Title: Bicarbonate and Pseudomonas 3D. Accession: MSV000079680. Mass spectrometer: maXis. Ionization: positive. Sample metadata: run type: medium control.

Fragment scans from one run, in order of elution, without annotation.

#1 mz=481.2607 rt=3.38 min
(91.0933, 9);
(107.0580, 8);
(183.0837, 9);
(185.0930, 9);
(186.1275, 8);
(274.0435, 10);
(328.9796, 9);
(329.0942, 9);
(390.3693, 9);
(481.2596, 100)

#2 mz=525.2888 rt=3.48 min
(120.0768, 17);
(127.0857, 14);
(161.0381, 14);
(254.0143, 15);
(280.0553, 19);
(307.0880, 15);
(312.0053, 16);
(315.1876, 15);
(362.1263, 19);
(525.2861, 100)

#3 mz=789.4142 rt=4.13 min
(141.1019, 41);
(488.2073, 28);
(489.2245, 22);
(530.2501, 24);
(573.3123, 36);
(574.3040, 29);
(601.2960, 74);
(602.3017, 44);
(714.3922, 27);
(789.4117, 100)

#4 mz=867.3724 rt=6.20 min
(128.1120, 3);
(437.1934, 7);
(453.1687, 100);
(453.6920, 3);
(454.1689, 33);
(455.1653, 12);
(456.1653, 4);
(642.9278, 3);
(671.0876, 3);
(711.1342, 3)

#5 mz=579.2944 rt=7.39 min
(205.0859, 8);
(273.9943, 8);
(301.1411, 100);
(301.2141, 10);
(302.1496, 12);
(307.2260, 25);
(321.0841, 9);
(335.1235, 20);
(365.2276, 8);
(383.1880, 8)

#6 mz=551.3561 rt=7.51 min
(97.1013, 11);
(104.1067, 11);
(184.0764, 18);
(267.1250, 11);
(275.1586, 11);
(280.1423, 11);
(301.1386, 15);
(367.3290, 12);
(501.4003, 11);
(551.3563, 100)

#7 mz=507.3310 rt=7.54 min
(96.0755, 14);
(123.1216, 14);
(184.0723, 15);
(259.1186, 23);
(266.1153, 15);
(336.7474, 14);
(354.1216, 13);
(367.3235, 17);
(460.3380, 13);
(507.3298, 100)

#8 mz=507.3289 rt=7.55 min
(104.1079, 13);
(184.0693, 15);
(229.1082, 15);
(243.1178, 15);
(291.0829, 15);
(331.2757, 17);
(336.3311, 18);
(367.3176, 35);
(505.3594, 14);
(507.3295, 100)

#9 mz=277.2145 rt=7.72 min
(93.0311, 12);
(105.0742, 12);
(119.0855, 11);
(121.0293, 36);
(149.0226, 100);
(150.0266, 21);
(151.0740, 12);
(151.1106, 12);
(193.1571, 16);
(204.1047, 11)

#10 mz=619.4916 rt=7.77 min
(164.1637, 4);
(189.1339, 4);
(292.1223, 4);
(319.2285, 12);
(321.2413, 100);
(322.2413, 17);
(323.2171, 6);
(323.2488, 6);
(343.2242, 4);
(349.2661, 6)

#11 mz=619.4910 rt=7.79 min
(98.9869, 8);
(162.0615, 9);
(205.1143, 7);
(307.2242, 9);
(319.2239, 18);
(321.2398, 100);
(322.2437, 32);
(325.2149, 10);
(366.2921, 10);
(524.3986, 8)

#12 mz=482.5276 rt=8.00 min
(133.0889, 39);
(140.0690, 28);
(160.0959, 18);
(239.1512, 18);
(254.2824, 45);
(258.1462, 18);
(278.2814, 18);
(282.3184, 27);
(283.1755, 31);
(482.5224, 100)
